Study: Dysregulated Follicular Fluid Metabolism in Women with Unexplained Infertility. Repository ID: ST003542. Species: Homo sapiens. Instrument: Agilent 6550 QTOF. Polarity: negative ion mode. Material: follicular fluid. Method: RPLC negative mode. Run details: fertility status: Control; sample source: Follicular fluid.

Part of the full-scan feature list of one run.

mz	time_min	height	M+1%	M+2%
281.243	2.70	4.1e2	-	-
194.927	2.70	3.9e2	-	-
313.007	2.70	3.6e2	-	-
202.798	2.74	6.6e2	-	-
201.097	2.74	4.8e2	-	-
308.993	2.74	4.2e2	-	-
224.987	2.74	4.0e2	-	-
400.997	2.74	3.4e2	-	-
311.009	2.78	4.7e2	-	-
297.816	2.78	4.5e2	-	-
306.996	2.78	3.4e2	-	-
198.946	2.79	9.9e2	-	-
270.904	2.79	8.9e2	-	-
296.042	2.79	6.8e2	-	-
178.834	2.79	6.4e2	-	-
260.812	2.79	5.9e2	-	-
250.898	2.79	4.7e2	-	-
102.953	2.79	4.5e2	-	-
312.985	2.79	4.1e2	-	-
164.067	2.79	4.0e2	-	-
370.981	2.79	3.0e2	-	-
262.777	2.81	1.1e3	-	-
144.044	2.81	6.9e2	-	-
326.985	2.81	5.4e2	-	-
326.752	2.81	3.7e2	-	-
172.952	2.83	1.1e3	-	-
135.892	2.83	6.0e2	-	-
265.840	2.83	5.8e2	-	-
186.995	2.83	5.8e2	-	-
315.826	2.83	5.0e2	-	-
228.955	2.83	4.6e2	-	-
194.922	2.83	3.9e2	-	-
340.978	2.83	3.9e2	-	-
272.901	2.83	2.8e2	-	-
160.912	2.85	6.1e2	-	-
317.824	2.85	4.1e2	-	-
162.997	2.86	6.8e2	-	-
356.992	2.86	6.4e2	-	-
266.984	2.86	5.7e2	-	-
202.019	2.86	4.2e2	-	-
198.919	2.86	4.1e2	-	-
165.831	2.86	4.0e2	-	-
181.892	2.86	2.8e2	-	-
156.950	2.90	1.3e3	-	-
141.883	2.90	1.2e3	-	-
210.895	2.90	6.5e2	-	-
270.900	2.90	5.7e2	-	-
322.999	2.90	3.9e2	-	-
346.882	2.94	7.7e2	-	-
178.974	2.94	7.0e2	-	-
230.836	2.94	6.0e2	-	-
258.992	2.94	5.9e2	-	-
384.037	2.94	4.9e2	-	-
158.946	2.94	4.6e2	-	-
188.050	2.94	4.3e2	-	-
236.890	2.94	3.9e2	-	-
274.983	2.94	3.9e2	-	-
191.015	2.94	3.2e2	-	-
166.921	2.95	8.2e2	-	-
210.944	2.95	7.1e2	-	-
154.988	2.95	6.4e2	-	-
280.979	2.95	6.0e2	-	-
290.998	2.95	5.9e2	-	-
238.997	2.95	5.5e2	-	-
196.872	2.95	4.6e2	-	-
292.978	2.95	4.4e2	-	-
270.855	2.95	4.4e2	-	-
256.764	2.95	3.7e2	-	-
204.822	2.95	2.9e2	-	-
217.844	2.99	1.3e3	-	-
116.992	2.99	8.9e2	-	-
182.950	2.99	8.2e2	-	-
230.951	2.99	7.8e2	-	-
112.902	2.99	4.8e2	-	-
190.989	2.99	4.2e2	-	-
173.099	2.99	4.2e2	-	-
196.998	2.99	4.1e2	-	-
270.975	2.99	3.8e2	-	-
260.780	3.03	8.1e2	-	-
117.922	3.03	6.8e2	-	-
192.927	3.03	6.8e2	-	-
246.995	3.03	5.1e2	-	-
114.929	3.03	5.1e2	-	-
236.989	3.03	4.8e2	-	-
144.990	3.03	4.0e2	-	-
228.953	3.05	5.7e2	-	-
179.053	3.05	4.6e2	-	-
298.043	3.05	4.2e2	-	-
157.083	3.05	3.9e2	-	-
315.829	3.05	3.8e2	-	-
214.854	3.05	3.2e2	-	-
259.809	3.06	3.8e3	-	-
256.949	3.06	5.6e2	-	-
244.979	3.06	5.1e2	-	-
148.946	3.06	4.7e2	-	-
252.982	3.06	3.8e2	-	-
159.841	3.10	6.0e2	-	-
207.035	3.10	5.2e2	-	-
236.976	3.10	4.1e2	-	-
311.004	3.10	3.9e2	-	-
